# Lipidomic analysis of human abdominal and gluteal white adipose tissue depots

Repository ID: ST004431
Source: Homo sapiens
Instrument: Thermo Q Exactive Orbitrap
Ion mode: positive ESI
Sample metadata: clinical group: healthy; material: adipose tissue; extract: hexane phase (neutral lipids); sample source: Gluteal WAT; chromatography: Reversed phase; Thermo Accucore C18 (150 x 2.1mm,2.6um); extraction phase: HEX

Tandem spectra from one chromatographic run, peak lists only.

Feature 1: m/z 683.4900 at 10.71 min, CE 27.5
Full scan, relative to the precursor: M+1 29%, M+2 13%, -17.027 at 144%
```text
554.3391 [100]
497.2735 [98]
498.2765 [97]
553.3362 [66]
610.4017 [59]
496.2701 [34]
609.3984 [18]
614.3969 [16]
557.3317 [15]
441.2101 [13]
558.3335 [12]
670.4594 [12]
552.3334 [11]
666.4638 [11]
```

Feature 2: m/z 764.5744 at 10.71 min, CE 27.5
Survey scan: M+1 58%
```text
102.1283 [100]
74.0972 [2]
58.0659 [1]
```

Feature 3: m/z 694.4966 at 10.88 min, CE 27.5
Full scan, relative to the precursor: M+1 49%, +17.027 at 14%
```text
495.2668 [100]
551.3296 [70]
607.3922 [30]
439.2042 [15]
555.3246 [11]
611.3874 [10]
663.4541 [7]
55.0295 [5]
667.4495 [5]
57.0707 [2]
383.1415 [2]
96.9653 [1]
499.2610 [1]
```

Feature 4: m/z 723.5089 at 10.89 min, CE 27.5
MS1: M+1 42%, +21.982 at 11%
```text
60.0565 [100]
60.0817 [80]
552.3342 [23]
496.2707 [23]
59.0613 [19]
495.2678 [14]
608.3945 [14]
96.9652 [9]
551.3300 [9]
61.0851 [6]
576.5051 [5]
556.3251 [5]
612.3888 [4]
96.9623 [4]
```

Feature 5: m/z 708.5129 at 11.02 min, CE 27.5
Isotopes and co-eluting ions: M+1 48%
```text
495.2669 [100]
551.3297 [74]
607.3921 [37]
439.2044 [14]
611.3870 [12]
555.3245 [10]
663.4543 [8]
667.4493 [7]
55.0295 [5]
57.0707 [2]
383.1418 [1]
499.2618 [1]
```

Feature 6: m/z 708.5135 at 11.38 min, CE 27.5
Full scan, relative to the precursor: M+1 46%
```text
495.2668 [100]
551.3295 [73]
607.3923 [35]
439.2045 [15]
611.3872 [14]
555.3246 [12]
663.4553 [9]
667.4490 [8]
55.0297 [4]
232.9082 [3]
57.0708 [3]
95.0862 [3]
55.0282 [2]
495.3046 [2]
```

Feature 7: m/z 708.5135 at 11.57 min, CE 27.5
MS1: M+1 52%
```text
495.2667 [100]
551.3295 [85]
607.3921 [35]
439.2037 [15]
611.3876 [12]
555.3251 [11]
663.4552 [7]
667.4503 [7]
300.8960 [4]
55.0297 [4]
96.9649 [4]
95.0861 [3]
57.0707 [3]
437.3272 [3]
```

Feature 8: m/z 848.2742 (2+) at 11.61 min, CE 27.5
```text
355.0704 [100]
359.0289 [60]
549.4888 [48]
299.0622 [39]
575.5045 [34]
415.1282 [27]
285.0102 [26]
577.5201 [23]
429.0896 [15]
419.0869 [14]
371.1019 [13]
223.0641 [11]
603.5357 [11]
373.0810 [10]
```

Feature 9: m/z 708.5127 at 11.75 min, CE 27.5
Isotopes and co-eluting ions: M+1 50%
```text
495.2669 [100]
551.3300 [86]
607.3923 [40]
439.2038 [17]
555.3238 [13]
66.0600 [13]
611.3875 [12]
663.4564 [8]
667.4476 [5]
300.8959 [5]
55.0296 [4]
96.9657 [4]
89.0604 [4]
57.0707 [4]
```

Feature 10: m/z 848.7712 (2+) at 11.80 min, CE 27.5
```text
549.4888 [100]
575.5043 [68]
577.5200 [47]
603.5356 [22]
355.0702 [14]
265.2531 [12]
551.5038 [9]
135.1172 [7]
299.0620 [7]
121.1016 [7]
237.2217 [6]
359.0294 [6]
123.1173 [5]
285.0105 [5]
```

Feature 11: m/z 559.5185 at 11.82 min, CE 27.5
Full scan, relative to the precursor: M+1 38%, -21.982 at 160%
```text
559.5187 [100]
559.6088 [1]
559.4280 [1]
559.5910 [1]
```

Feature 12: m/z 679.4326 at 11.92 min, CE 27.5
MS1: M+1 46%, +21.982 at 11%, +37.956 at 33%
```text
511.2444 [100]
455.1814 [31]
399.1186 [6]
57.0705 [3]
567.3067 [2]
```

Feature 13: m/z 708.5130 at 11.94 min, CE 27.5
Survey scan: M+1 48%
```text
495.2671 [100]
551.3297 [77]
607.3925 [34]
439.2042 [13]
66.0589 [12]
611.3881 [11]
555.3241 [10]
663.4542 [9]
667.4501 [9]
300.8961 [6]
96.9636 [5]
57.0708 [5]
55.0296 [4]
81.0706 [4]
```

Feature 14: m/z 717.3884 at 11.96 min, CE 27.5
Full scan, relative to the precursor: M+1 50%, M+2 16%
```text
96.9637 [100]
717.3914 [28]
164.9206 [20]
664.3262 [17]
83.0029 [17]
695.5207 [16]
377.3664 [15]
333.7220 [15]
51.0122 [15]
86.0317 [13]
51.0180 [13]
```

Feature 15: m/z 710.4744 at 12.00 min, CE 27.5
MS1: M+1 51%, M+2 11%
```text
511.2444 [100]
455.1814 [12]
567.3069 [6]
81.0706 [3]
57.0708 [3]
95.0860 [2]
437.3275 [2]
96.9652 [2]
411.3112 [2]
497.2722 [2]
109.1017 [2]
399.1186 [1]
552.3325 [1]
553.3368 [1]
```

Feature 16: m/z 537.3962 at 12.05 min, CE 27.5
```text
282.2797 [100]
281.2956 [26]
299.3062 [26]
537.3960 [23]
310.3107 [3]
254.2482 [2]
71.0863 [2]
57.0707 [1]
96.9648 [1]
309.3275 [1]
95.0860 [1]
```

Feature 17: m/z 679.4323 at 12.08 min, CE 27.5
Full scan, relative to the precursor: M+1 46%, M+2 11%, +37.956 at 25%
```text
511.2445 [100]
455.1815 [29]
399.1186 [6]
57.0707 [3]
567.3065 [2]
```

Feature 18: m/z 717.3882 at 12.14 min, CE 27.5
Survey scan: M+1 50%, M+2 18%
```text
96.9627 [100]
96.9661 [78]
80.9486 [60]
107.9673 [56]
513.0952 [56]
164.9210 [46]
294.8663 [45]
133.0860 [45]
499.2871 [45]
178.1685 [42]
361.9132 [41]
552.7317 [40]
80.8949 [37]
527.7728 [37]
```

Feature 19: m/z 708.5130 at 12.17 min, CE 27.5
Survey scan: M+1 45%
```text
495.2670 [100]
551.3298 [77]
607.3920 [38]
439.2053 [15]
611.3859 [10]
555.3261 [9]
663.4545 [7]
667.4470 [6]
300.8958 [6]
96.9646 [5]
57.0707 [5]
55.0296 [5]
81.0705 [4]
495.2307 [4]
```

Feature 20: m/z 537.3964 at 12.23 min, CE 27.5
```text
282.2796 [100]
537.3959 [41]
281.2956 [26]
299.3062 [26]
71.0863 [3]
95.0862 [3]
85.1018 [2]
57.0707 [2]
81.0706 [2]
109.1017 [2]
83.0860 [2]
96.9625 [2]
254.2484 [1]
310.3111 [1]
```

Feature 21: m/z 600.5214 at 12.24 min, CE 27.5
```text
57.0708 [100]
439.3788 [84]
355.2848 [74]
127.1121 [65]
133.0864 [62]
89.0604 [62]
95.0862 [59]
309.2790 [53]
411.3479 [52]
313.2744 [49]
71.0863 [49]
81.0706 [43]
109.1017 [41]
327.2530 [33]
```

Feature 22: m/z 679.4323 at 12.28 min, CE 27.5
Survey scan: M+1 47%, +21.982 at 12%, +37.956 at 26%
```text
511.2443 [100]
455.1813 [29]
399.1191 [6]
57.0708 [3]
96.9649 [2]
567.3074 [2]
```

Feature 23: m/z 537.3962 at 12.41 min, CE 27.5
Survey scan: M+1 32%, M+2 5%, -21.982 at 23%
```text
282.2797 [100]
537.3962 [59]
281.2957 [26]
299.3064 [26]
95.0861 [4]
57.0708 [4]
71.0864 [3]
81.0704 [3]
109.1015 [3]
85.1017 [2]
343.1328 [2]
83.0861 [2]
96.9638 [2]
128.9538 [1]
```

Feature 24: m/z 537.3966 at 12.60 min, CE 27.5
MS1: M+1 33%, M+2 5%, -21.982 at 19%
```text
282.2796 [100]
537.3959 [65]
281.2955 [26]
299.3063 [23]
71.0863 [5]
95.0861 [4]
57.0708 [4]
85.1016 [3]
109.1015 [3]
343.1318 [3]
96.9651 [2]
81.0705 [2]
123.1171 [2]
299.0623 [2]
```

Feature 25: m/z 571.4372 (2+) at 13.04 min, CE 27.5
```text
89.0603 [100]
133.0862 [89]
96.9640 [33]
177.1123 [28]
164.9210 [18]
149.1174 [13]
134.0896 [12]
87.0448 [10]
343.1322 [10]
85.1019 [10]
107.0709 [10]
124.0811 [8]
117.0918 [8]
97.1017 [6]
```

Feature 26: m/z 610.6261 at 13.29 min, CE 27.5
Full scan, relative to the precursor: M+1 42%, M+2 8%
```text
282.2796 [100]
310.3109 [100]
299.3062 [50]
327.3374 [47]
281.2956 [38]
309.3268 [37]
565.5679 [15]
355.0703 [14]
91.0580 [11]
285.0102 [8]
575.5042 [7]
239.0954 [6]
311.2591 [6]
299.0627 [6]
```

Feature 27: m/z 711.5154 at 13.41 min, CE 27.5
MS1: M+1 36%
```text
643.5281 [100]
90.9772 [16]
96.9644 [10]
371.1638 [6]
339.2900 [6]
81.0706 [3]
83.0862 [3]
69.0707 [3]
226.9521 [3]
243.9422 [3]
95.0861 [3]
361.2719 [3]
90.0919 [3]
578.5220 [2]
```

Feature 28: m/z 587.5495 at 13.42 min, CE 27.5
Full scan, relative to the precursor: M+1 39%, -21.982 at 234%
```text
587.5498 [100]
587.4526 [1]
587.6475 [1]
587.4722 [1]
```

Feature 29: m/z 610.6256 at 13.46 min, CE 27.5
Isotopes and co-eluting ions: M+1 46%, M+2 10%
```text
282.2795 [100]
310.3108 [93]
299.3061 [48]
327.3372 [44]
281.2956 [37]
309.3268 [37]
355.0702 [12]
565.5679 [11]
91.0580 [11]
239.0953 [10]
285.0099 [9]
311.2581 [6]
339.2893 [6]
95.0862 [6]
```

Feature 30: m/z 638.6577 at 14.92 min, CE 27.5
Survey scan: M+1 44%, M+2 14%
```text
310.3109 [100]
327.3375 [50]
309.3269 [39]
339.2900 [26]
603.5362 [10]
593.5999 [9]
582.2462 [7]
83.0863 [5]
95.0861 [5]
69.0707 [4]
81.0706 [4]
109.1017 [4]
526.1849 [4]
135.1172 [3]
```

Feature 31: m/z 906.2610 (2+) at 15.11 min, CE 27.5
```text
359.0290 [100]
355.0704 [85]
239.0954 [66]
299.0622 [63]
429.0897 [47]
225.0433 [35]
419.0867 [27]
167.0558 [23]
415.1282 [22]
285.0102 [22]
606.5544 [12]
415.0374 [12]
221.0847 [11]
209.1028 [11]
```

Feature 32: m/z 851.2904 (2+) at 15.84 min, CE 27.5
```text
577.5200 [100]
551.5040 [58]
578.5236 [43]
239.0954 [42]
241.0917 [32]
225.0433 [27]
240.0955 [24]
552.5080 [21]
227.0398 [17]
167.0558 [17]
301.0587 [15]
549.4895 [14]
226.0430 [13]
299.0623 [12]
```

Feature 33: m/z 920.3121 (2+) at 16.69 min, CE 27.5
```text
239.0954 [100]
225.0433 [58]
299.0622 [47]
167.0558 [26]
295.1037 [24]
221.0847 [18]
281.1424 [17]
369.1225 [14]
209.1028 [12]
285.1010 [11]
149.0452 [10]
313.1142 [9]
341.1091 [7]
355.0704 [7]
```

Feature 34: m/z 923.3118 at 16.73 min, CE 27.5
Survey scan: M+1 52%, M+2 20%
```text
239.0954 [100]
225.0434 [70]
167.0559 [44]
240.0956 [37]
299.0622 [35]
241.0918 [28]
91.0581 [25]
226.0431 [22]
209.1028 [22]
300.0625 [20]
301.0590 [17]
227.0398 [16]
221.0845 [16]
281.1424 [15]
```

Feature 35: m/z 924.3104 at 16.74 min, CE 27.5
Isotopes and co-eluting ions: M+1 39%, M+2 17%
```text
239.0954 [100]
225.0434 [60]
241.0919 [47]
167.0558 [46]
240.0953 [34]
299.0623 [30]
227.0397 [27]
91.0580 [26]
301.0588 [24]
209.1028 [22]
226.0428 [21]
300.0622 [17]
281.1424 [15]
285.1012 [13]
```

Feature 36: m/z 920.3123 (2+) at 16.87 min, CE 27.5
```text
239.0954 [100]
225.0434 [60]
299.0623 [45]
602.5236 [38]
167.0558 [26]
295.1037 [25]
604.5392 [21]
221.0846 [19]
603.5314 [18]
601.5200 [17]
281.1425 [17]
369.1226 [14]
209.1028 [13]
285.1010 [12]
```

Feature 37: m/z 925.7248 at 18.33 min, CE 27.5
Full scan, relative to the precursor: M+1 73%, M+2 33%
```text
925.7221 [100]
645.4866 [31]
621.4869 [18]
599.5051 [11]
81.0717 [9]
95.0873 [9]
623.5042 [8]
337.2743 [7]
67.0560 [6]
102.8561 [5]
109.1030 [5]
121.1031 [4]
327.2299 [4]
123.1186 [4]
```

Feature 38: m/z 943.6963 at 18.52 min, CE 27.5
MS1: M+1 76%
```text
875.7112 [100]
595.4707 [21]
573.4886 [13]
621.4861 [11]
90.0920 [7]
599.5044 [7]
81.0706 [4]
95.0861 [3]
823.6810 [3]
135.1172 [2]
67.0551 [2]
90.9772 [2]
123.1173 [2]
121.1016 [2]
```

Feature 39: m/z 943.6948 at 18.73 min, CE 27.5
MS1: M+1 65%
```text
875.7115 [100]
621.4863 [11]
90.0920 [10]
593.4551 [8]
595.4715 [7]
597.4869 [6]
599.5051 [5]
575.5052 [4]
571.4737 [4]
573.4898 [4]
81.0706 [4]
95.0862 [2]
83.0862 [2]
109.1017 [2]
```

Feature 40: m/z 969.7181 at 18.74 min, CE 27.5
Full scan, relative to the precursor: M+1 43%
```text
901.7269 [100]
621.4865 [15]
619.4707 [10]
599.5045 [9]
90.0920 [9]
623.5021 [7]
601.5197 [6]
597.4886 [5]
81.0706 [4]
95.0861 [3]
849.6972 [2]
67.0551 [2]
121.1017 [2]
109.1017 [2]
```

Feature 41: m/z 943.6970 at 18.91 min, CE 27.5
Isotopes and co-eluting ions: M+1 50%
```text
875.7111 [100]
597.4872 [14]
619.4706 [11]
90.0920 [10]
595.4706 [8]
575.5043 [6]
573.4888 [5]
95.0861 [3]
81.0706 [3]
593.4556 [2]
109.1017 [2]
621.4855 [2]
121.1016 [1]
67.0551 [1]
```

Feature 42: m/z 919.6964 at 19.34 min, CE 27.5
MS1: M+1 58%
```text
851.7114 [100]
597.4866 [15]
569.4553 [15]
90.0920 [12]
575.5046 [11]
547.4733 [11]
95.0862 [4]
81.0706 [3]
135.1171 [3]
121.1017 [3]
90.9773 [3]
97.1018 [3]
109.1017 [3]
83.0862 [2]
```

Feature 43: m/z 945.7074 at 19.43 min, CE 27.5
```text
877.7271 [100]
90.0920 [15]
595.4709 [12]
597.4868 [11]
623.5026 [10]
573.4891 [8]
575.5048 [7]
601.5205 [6]
95.0862 [3]
81.0706 [3]
96.9640 [2]
67.0551 [2]
90.9773 [2]
69.0707 [2]
```

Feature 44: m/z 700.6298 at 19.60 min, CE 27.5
```text
143.0165 [100]
115.0218 [31]
55.0188 [27]
73.0292 [23]
89.0062 [22]
203.0740 [17]
161.0270 [12]
107.0169 [6]
57.0708 [4]
71.0863 [4]
96.9632 [4]
115.0757 [3]
133.0864 [3]
131.0529 [3]
```

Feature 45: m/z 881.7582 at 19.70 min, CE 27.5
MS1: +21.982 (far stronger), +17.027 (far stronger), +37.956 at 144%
```text
95.0861 [100]
81.0706 [96]
599.5043 [84]
261.2217 [78]
121.1015 [65]
109.1016 [62]
67.0551 [62]
135.1171 [61]
83.0862 [58]
69.0707 [49]
97.1017 [45]
339.2897 [43]
881.7579 [38]
149.1327 [35]
```

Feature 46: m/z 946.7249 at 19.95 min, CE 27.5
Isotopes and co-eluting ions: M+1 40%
```text
878.7303 [100]
622.4897 [8]
600.5073 [6]
90.0920 [6]
95.0861 [4]
596.4743 [4]
81.0706 [4]
598.4892 [4]
621.4868 [3]
599.5034 [3]
578.5249 [3]
109.1017 [3]
576.5084 [3]
96.9632 [3]
```

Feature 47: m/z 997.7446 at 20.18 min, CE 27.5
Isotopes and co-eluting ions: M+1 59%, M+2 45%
```text
929.7584 [100]
647.5021 [18]
625.5188 [12]
90.0920 [8]
603.5359 [5]
673.5174 [4]
339.2900 [3]
95.0862 [3]
81.0706 [2]
265.2529 [2]
109.1018 [2]
327.2297 [2]
96.9648 [2]
121.1017 [2]
```

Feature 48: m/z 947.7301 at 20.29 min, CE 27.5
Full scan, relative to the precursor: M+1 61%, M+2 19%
```text
879.7430 [100]
597.4867 [22]
575.5047 [14]
90.0920 [11]
625.5179 [8]
603.5358 [6]
95.0862 [2]
81.0702 [2]
90.9773 [2]
265.2530 [2]
135.1172 [2]
83.0863 [2]
109.1018 [1]
97.1018 [1]
```

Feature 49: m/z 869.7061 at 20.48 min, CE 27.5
```text
81.0705 [100]
261.2221 [68]
67.0550 [63]
96.9629 [62]
95.0862 [62]
96.9659 [62]
109.1017 [52]
121.1017 [49]
135.1172 [45]
123.1171 [41]
572.8783 [39]
83.9470 [39]
163.1484 [39]
107.0858 [38]
```

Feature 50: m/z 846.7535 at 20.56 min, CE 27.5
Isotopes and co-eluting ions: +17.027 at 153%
```text
95.0862 [100]
81.0706 [88]
549.4891 [72]
547.4733 [65]
575.5049 [62]
109.1017 [60]
573.4891 [59]
83.0863 [53]
71.0863 [45]
67.0551 [42]
97.1018 [41]
69.0707 [39]
121.1016 [39]
123.1173 [39]
```

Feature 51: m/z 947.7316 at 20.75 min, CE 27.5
```text
879.7424 [100]
90.0920 [38]
623.5021 [12]
597.4861 [10]
599.5015 [7]
601.5201 [7]
577.5204 [6]
575.5048 [6]
95.0862 [3]
73.0656 [3]
109.1017 [3]
90.0557 [3]
81.0706 [2]
121.1018 [2]
```

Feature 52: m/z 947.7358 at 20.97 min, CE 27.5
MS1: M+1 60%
```text
879.7426 [100]
90.0920 [11]
623.5020 [11]
597.4866 [10]
599.5022 [7]
601.5199 [7]
577.5204 [6]
575.5044 [6]
95.0862 [3]
81.0706 [3]
109.1017 [2]
90.9773 [2]
83.0863 [2]
69.0707 [2]
```

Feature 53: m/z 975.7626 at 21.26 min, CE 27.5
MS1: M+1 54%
```text
907.7744 [100]
625.5180 [28]
603.5361 [19]
90.0920 [8]
100.8636 [6]
265.2532 [3]
95.0862 [3]
81.0702 [2]
83.0858 [2]
90.9773 [2]
109.1017 [2]
121.1016 [2]
135.1172 [2]
97.1018 [1]
```

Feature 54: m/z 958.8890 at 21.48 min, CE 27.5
```text
74.0973 [100]
81.0706 [4]
100.1127 [4]
83.0863 [3]
74.0609 [3]
67.0551 [3]
96.9631 [3]
109.1017 [2]
95.0861 [2]
69.0707 [2]
135.1173 [2]
293.2114 [1]
97.1018 [1]
82.0740 [1]
```

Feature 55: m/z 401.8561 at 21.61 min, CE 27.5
```text
96.9631 [100]
283.2644 [52]
390.1088 [32]
269.8259 [32]
53.0605 [26]
209.2664 [26]
221.9567 [25]
184.9512 [24]
239.1590 [24]
```

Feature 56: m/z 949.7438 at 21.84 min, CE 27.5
```text
881.7582 [100]
90.0920 [23]
599.5020 [15]
577.5201 [11]
625.5174 [11]
603.5359 [7]
96.9647 [5]
95.0862 [4]
97.9735 [4]
90.9773 [3]
116.0711 [3]
135.1171 [2]
97.9698 [2]
265.2535 [2]
```

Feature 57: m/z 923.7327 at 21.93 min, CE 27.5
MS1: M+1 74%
```text
855.7430 [100]
599.5023 [19]
577.5204 [16]
90.0914 [13]
573.4866 [8]
551.5047 [8]
95.0822 [6]
95.0855 [5]
109.1011 [3]
71.0858 [3]
81.0701 [3]
90.9767 [3]
83.0857 [3]
641.5411 [3]
```

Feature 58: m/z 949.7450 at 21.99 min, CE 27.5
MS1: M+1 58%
```text
881.7585 [100]
625.5178 [11]
599.5023 [10]
90.0920 [10]
577.5203 [8]
603.5361 [7]
597.4869 [5]
97.9735 [4]
95.0862 [3]
601.5175 [3]
575.5049 [3]
81.0706 [3]
579.5359 [2]
90.9773 [2]
```

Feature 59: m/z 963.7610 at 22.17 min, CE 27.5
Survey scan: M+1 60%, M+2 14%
```text
895.7740 [100]
613.5176 [15]
591.5358 [12]
625.5178 [9]
90.0920 [9]
603.5357 [5]
95.0862 [4]
83.0863 [3]
81.0706 [3]
97.1018 [3]
109.1017 [2]
90.9773 [2]
265.2530 [2]
639.5335 [2]
```

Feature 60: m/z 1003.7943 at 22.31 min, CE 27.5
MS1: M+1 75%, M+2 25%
```text
935.8055 [100]
653.5489 [18]
631.5670 [12]
625.5176 [11]
90.0914 [8]
603.5355 [8]
103.9781 [6]
95.0856 [3]
265.2530 [2]
81.0701 [2]
83.0857 [2]
97.1012 [2]
109.1017 [2]
135.1171 [1]
```

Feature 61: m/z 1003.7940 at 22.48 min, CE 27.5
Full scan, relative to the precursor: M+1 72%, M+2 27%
```text
935.8052 [100]
653.5487 [17]
631.5666 [11]
625.5176 [11]
90.0919 [8]
603.5354 [6]
103.9782 [5]
95.0861 [2]
83.0858 [2]
90.9768 [2]
265.2530 [2]
81.0701 [2]
135.1170 [2]
121.1016 [1]
```

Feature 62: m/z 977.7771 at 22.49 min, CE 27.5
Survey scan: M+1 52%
```text
909.7899 [100]
627.5334 [9]
90.0920 [9]
653.5490 [8]
599.5021 [8]
605.5515 [8]
577.5202 [6]
631.5671 [6]
101.0882 [4]
625.5177 [3]
95.0861 [3]
90.9773 [2]
101.0843 [2]
603.5362 [2]
```

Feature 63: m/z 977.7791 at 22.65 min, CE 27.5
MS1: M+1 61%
```text
909.7902 [100]
627.5337 [16]
90.0920 [14]
605.5516 [13]
625.5180 [10]
603.5359 [8]
101.0881 [4]
95.0862 [3]
265.2531 [2]
101.0842 [2]
81.0706 [2]
90.9773 [2]
83.0863 [2]
97.1018 [2]
```

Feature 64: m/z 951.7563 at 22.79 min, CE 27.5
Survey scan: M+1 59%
```text
883.7745 [100]
90.0920 [12]
627.5337 [11]
599.5023 [11]
577.5204 [8]
605.5516 [8]
579.5361 [7]
601.5181 [7]
95.0862 [4]
90.9773 [3]
81.0706 [2]
97.1018 [2]
71.0863 [2]
83.0863 [2]
```

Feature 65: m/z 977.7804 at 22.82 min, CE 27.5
```text
909.7899 [100]
627.5336 [17]
605.5518 [13]
625.5180 [11]
90.0920 [10]
603.5361 [7]
101.0882 [4]
95.0862 [3]
90.9773 [3]
265.2533 [2]
101.0843 [2]
97.1019 [2]
81.0706 [2]
109.1017 [2]
```

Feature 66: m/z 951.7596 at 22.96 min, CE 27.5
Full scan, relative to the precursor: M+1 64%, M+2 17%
```text
883.7747 [100]
599.5022 [11]
627.5335 [10]
90.0920 [9]
577.5203 [8]
605.5515 [8]
601.5178 [7]
579.5360 [6]
90.9773 [3]
95.0862 [3]
83.0863 [2]
109.1017 [2]
81.0706 [2]
97.1018 [2]
```

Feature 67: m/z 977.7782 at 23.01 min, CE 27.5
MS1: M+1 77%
```text
909.7896 [100]
625.5176 [14]
90.0920 [9]
627.5334 [9]
603.5359 [9]
605.5514 [7]
101.0881 [4]
629.5487 [3]
607.5671 [3]
95.0861 [2]
101.0842 [2]
90.9773 [2]
81.0706 [2]
109.1017 [2]
```

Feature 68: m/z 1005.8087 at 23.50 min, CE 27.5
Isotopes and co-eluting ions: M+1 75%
```text
937.8216 [100]
90.0920 [15]
653.5491 [8]
655.5647 [8]
627.5336 [8]
605.5517 [6]
633.5829 [6]
631.5673 [4]
95.0862 [3]
599.5020 [2]
681.5798 [2]
90.9773 [2]
83.0863 [2]
97.1018 [2]
```

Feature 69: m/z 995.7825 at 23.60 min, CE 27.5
```text
80.9486 [100]
937.8213 [77]
655.5651 [9]
633.5823 [6]
627.5333 [4]
653.5488 [4]
625.5175 [4]
603.5370 [2]
96.9643 [2]
605.5511 [2]
95.0862 [2]
631.5685 [2]
81.0706 [2]
83.0863 [1]
```

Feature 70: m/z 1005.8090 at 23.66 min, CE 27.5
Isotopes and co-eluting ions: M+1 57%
```text
937.8215 [100]
655.5648 [13]
90.0915 [11]
633.5829 [9]
625.5181 [8]
603.5358 [5]
627.5338 [4]
653.5496 [3]
605.5522 [2]
95.0856 [2]
631.5670 [2]
90.9768 [2]
81.0701 [2]
109.1017 [2]
```

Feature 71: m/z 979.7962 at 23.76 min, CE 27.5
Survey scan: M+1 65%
```text
911.8058 [100]
627.5336 [15]
90.0920 [14]
605.5518 [11]
629.5492 [6]
607.5673 [5]
655.5647 [4]
95.0862 [3]
599.5021 [3]
633.5823 [3]
90.9773 [2]
81.0706 [2]
577.5206 [2]
97.1018 [2]
```

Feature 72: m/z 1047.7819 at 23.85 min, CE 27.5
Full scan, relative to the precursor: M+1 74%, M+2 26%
```text
911.8055 [100]
627.5338 [19]
605.5516 [13]
607.5668 [7]
629.5497 [7]
95.0862 [3]
109.1017 [3]
85.1019 [2]
577.5213 [2]
83.0863 [2]
655.5654 [2]
81.0707 [2]
97.1018 [2]
599.5021 [2]
```

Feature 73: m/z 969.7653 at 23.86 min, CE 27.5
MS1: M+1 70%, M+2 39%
```text
80.9486 [100]
911.8055 [61]
627.5336 [9]
605.5513 [6]
629.5487 [4]
607.5667 [3]
83.0863 [3]
96.9639 [3]
95.0862 [3]
97.1018 [3]
81.0706 [3]
109.1018 [2]
85.1019 [2]
69.0707 [2]
```

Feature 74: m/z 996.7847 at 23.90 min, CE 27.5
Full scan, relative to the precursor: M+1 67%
```text
911.8054 [100]
107.9674 [18]
627.5333 [16]
605.5518 [11]
629.5492 [6]
80.9486 [6]
607.5676 [6]
938.8245 [4]
95.0862 [4]
109.1018 [3]
81.0706 [3]
96.9635 [3]
675.6284 [3]
83.0862 [3]
```

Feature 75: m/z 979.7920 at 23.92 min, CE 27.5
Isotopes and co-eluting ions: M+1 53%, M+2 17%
```text
911.8060 [100]
627.5336 [19]
605.5516 [13]
90.0920 [12]
629.5491 [6]
607.5669 [6]
95.0862 [3]
90.9773 [3]
81.0706 [2]
97.1018 [2]
109.1017 [2]
599.5029 [2]
83.0862 [2]
911.8757 [2]
```

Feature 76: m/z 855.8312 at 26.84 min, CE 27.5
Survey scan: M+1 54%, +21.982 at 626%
```text
98.9848 [100]
159.0421 [32]
599.5026 [6]
577.5198 [5]
551.5043 [3]
71.0864 [3]
85.1018 [3]
96.9647 [3]
573.4862 [2]
95.0861 [2]
116.9952 [2]
81.0707 [2]
83.0863 [2]
109.1017 [1]
```

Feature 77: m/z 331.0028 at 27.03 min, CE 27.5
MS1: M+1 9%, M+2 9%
```text
98.9847 [100]
159.0420 [29]
176.9896 [9]
174.9926 [5]
80.9485 [4]
116.9951 [3]
100.9890 [3]
178.9023 [2]
237.0475 [2]
96.9648 [2]
95.0861 [2]
71.0863 [1]
57.0707 [1]
90.9771 [1]
```

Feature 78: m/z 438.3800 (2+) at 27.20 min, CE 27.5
```text
133.0863 [100]
239.1493 [82]
89.0603 [78]
80.9485 [31]
216.9232 [28]
90.9772 [21]
107.9673 [20]
177.1125 [19]
158.9644 [19]
66.0418 [15]
151.0968 [11]
149.1175 [10]
195.1229 [8]
226.9520 [8]
```

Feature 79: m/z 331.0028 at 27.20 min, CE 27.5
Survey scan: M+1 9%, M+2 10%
```text
98.9848 [100]
159.0420 [33]
176.9896 [9]
80.9486 [7]
96.9639 [5]
174.9925 [4]
116.9952 [3]
178.9024 [3]
100.9890 [2]
160.0452 [2]
71.0863 [2]
57.0707 [2]
141.0316 [2]
135.0035 [1]
```

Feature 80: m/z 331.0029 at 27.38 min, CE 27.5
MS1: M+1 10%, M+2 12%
```text
98.9847 [100]
159.0419 [29]
176.9894 [9]
80.9486 [6]
174.9927 [5]
96.9638 [4]
100.9890 [3]
178.9022 [3]
116.9952 [2]
71.0863 [2]
135.0034 [2]
85.1020 [2]
235.0498 [1]
237.0474 [1]
```

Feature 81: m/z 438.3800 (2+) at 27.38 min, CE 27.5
```text
133.0862 [100]
89.0604 [79]
239.1493 [77]
80.9486 [39]
216.9230 [28]
90.9772 [27]
107.9673 [24]
158.9643 [19]
177.1128 [17]
65.6198 [15]
149.1174 [13]
96.9639 [10]
71.0864 [8]
65.6179 [8]
```

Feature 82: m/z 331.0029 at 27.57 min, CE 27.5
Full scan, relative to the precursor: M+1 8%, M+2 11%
```text
98.9848 [100]
159.0420 [29]
176.9895 [9]
80.9485 [6]
174.9925 [4]
100.9889 [3]
178.9024 [3]
237.0469 [2]
116.9952 [2]
135.0031 [2]
235.0504 [2]
109.1016 [2]
95.0862 [2]
96.9659 [1]
```

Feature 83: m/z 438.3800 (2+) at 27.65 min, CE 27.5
```text
239.1493 [100]
133.0862 [100]
89.0604 [93]
80.9486 [46]
107.9673 [30]
90.9773 [28]
216.9231 [24]
177.1125 [24]
158.9644 [21]
149.1174 [13]
151.0969 [11]
243.9422 [10]
195.1233 [10]
66.3024 [9]
```

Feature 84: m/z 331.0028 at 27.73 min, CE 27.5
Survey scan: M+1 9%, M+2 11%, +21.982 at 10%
```text
98.9847 [100]
159.0420 [32]
176.9895 [8]
174.9924 [5]
80.9486 [5]
178.9024 [3]
100.9888 [2]
96.9637 [2]
116.9952 [2]
235.0500 [2]
95.0861 [2]
85.1017 [1]
135.0031 [1]
237.0469 [1]
```

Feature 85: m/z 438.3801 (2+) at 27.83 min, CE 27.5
```text
133.0862 [100]
239.1492 [74]
89.0603 [62]
80.9485 [31]
216.9230 [24]
90.9772 [24]
107.9673 [22]
177.1124 [16]
158.9644 [15]
149.1178 [11]
66.3015 [10]
151.0967 [8]
195.1230 [7]
226.9518 [7]
```

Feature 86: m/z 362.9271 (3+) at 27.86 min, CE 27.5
```text
90.9773 [100]
158.9644 [94]
226.9518 [21]
251.0471 [7]
89.0603 [7]
149.0237 [5]
133.0861 [5]
139.0426 [4]
195.1230 [3]
96.9646 [3]
151.0965 [2]
251.1678 [1]
107.0710 [1]
85.1018 [1]
```

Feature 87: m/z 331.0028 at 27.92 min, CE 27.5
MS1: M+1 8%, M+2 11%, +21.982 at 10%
```text
98.9848 [100]
159.0420 [28]
176.9893 [9]
80.9486 [7]
174.9926 [6]
96.9641 [4]
178.9024 [3]
237.0470 [3]
116.9952 [2]
100.9891 [2]
71.0863 [1]
62.9825 [1]
141.0315 [1]
235.0499 [1]
```

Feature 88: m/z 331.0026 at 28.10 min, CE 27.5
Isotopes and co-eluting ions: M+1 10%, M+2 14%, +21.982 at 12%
```text
98.9847 [100]
159.0419 [28]
176.9894 [10]
80.9485 [4]
174.9925 [4]
116.9951 [4]
178.9026 [4]
100.9890 [3]
237.0471 [2]
135.0032 [2]
71.0863 [2]
96.9653 [2]
96.9623 [2]
95.0862 [1]
```

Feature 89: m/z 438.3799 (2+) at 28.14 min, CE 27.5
```text
133.0863 [100]
239.1494 [89]
89.0604 [72]
80.9485 [40]
216.9230 [37]
90.9772 [30]
107.9673 [25]
158.9644 [24]
65.7775 [23]
177.1126 [22]
149.1175 [14]
151.0970 [12]
226.9518 [12]
96.9639 [12]
```

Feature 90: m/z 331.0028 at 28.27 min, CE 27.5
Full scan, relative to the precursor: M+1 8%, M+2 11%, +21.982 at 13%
```text
98.9847 [100]
159.0419 [28]
176.9897 [8]
80.9485 [6]
174.9923 [5]
96.9636 [4]
178.9025 [2]
116.9953 [2]
100.9890 [2]
237.0471 [2]
95.0861 [2]
160.0455 [2]
71.0863 [2]
140.0112 [2]
```

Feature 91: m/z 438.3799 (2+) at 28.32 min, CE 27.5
```text
133.0863 [100]
89.0604 [87]
239.1493 [79]
80.9486 [35]
216.9230 [33]
90.9773 [32]
107.9673 [24]
158.9644 [21]
149.1172 [16]
177.1125 [15]
96.9630 [14]
151.0968 [12]
226.9524 [8]
107.0708 [8]
```
